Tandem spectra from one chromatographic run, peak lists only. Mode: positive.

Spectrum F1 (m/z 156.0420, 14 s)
[72.9374(435), 74.0967(188), 74.9378(69), 90.9477(191), 113.9636(420), 114.9648(66), 115.9642(312), 130.0624(121), 131.9741(137), 137.9166(38), 156.0420(1000)]

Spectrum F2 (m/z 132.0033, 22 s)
[55.9350(33), 72.9374(1000), 90.9032(84), 90.9477(395), 97.0078(31), 99.0032(146), 108.9584(45), 113.9637(532), 122.0192(232)]

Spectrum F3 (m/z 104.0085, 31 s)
[56.9653(32), 58.0656(34), 60.9869(111), 78.9972(238), 84.9598(103), 97.0076(1000), 99.0031(71)]

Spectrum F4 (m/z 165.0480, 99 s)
[80.9454(54), 116.9658(54), 123.0445(70), 141.9780(279), 142.9668(136), 165.0481(1000)]

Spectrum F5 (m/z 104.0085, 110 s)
[56.9652(31), 58.0656(38), 60.9869(104), 78.9972(203), 84.9598(83), 97.0076(1000), 99.0033(59)]

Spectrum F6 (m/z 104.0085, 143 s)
[58.0656(32), 60.9869(119), 78.9972(200), 84.9597(45), 97.0076(1000), 99.0033(73)]

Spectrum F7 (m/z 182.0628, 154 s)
[57.0704(116), 96.0442(209), 108.0555(159), 113.9636(216), 138.0175(65), 164.1185(123), 166.0361(185), 176.9792(108), 182.0631(1000)]

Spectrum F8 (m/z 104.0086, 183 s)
[58.0656(43), 60.9869(132), 78.9972(242), 84.9599(41), 95.0492(30), 97.0076(1000), 99.0033(81)]

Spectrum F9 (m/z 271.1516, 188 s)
[60.0581(43), 82.9745(43), 84.1091(46), 84.9097(51), 85.9157(55), 133.0240(47), 165.0529(45), 191.0832(47), 225.0918(63), 253.0849(235), 264.8808(50), 271.1517(1000)]

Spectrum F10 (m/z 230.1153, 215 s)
[78.9183(57), 79.0680(65), 109.0790(59), 124.0871(64), 135.9801(62), 148.0869(119), 203.0623(91), 206.9280(71), 230.1152(1000)]

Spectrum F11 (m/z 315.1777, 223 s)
[91.8674(60), 172.1181(63), 315.1790(1000)]

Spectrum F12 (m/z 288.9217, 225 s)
[65.3420(64), 75.7902(52), 90.9767(1000), 220.9345(202)]

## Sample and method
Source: Marinobacter
Acquired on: Q Exactive
Preparation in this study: C18 reversed-phase UHPLC on a Thermo Q Exactive, positive polarity data-dependent MS/MS.
Study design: Small molecules were examined in the inhibitory zone of Marinobacter cultures. Cultures appear to be grown with and without 3 mM iron, with A and B series replicates, and compared by LC-MS/MS.
Study: Bacterial inhibitory zone exp 20190118
Repository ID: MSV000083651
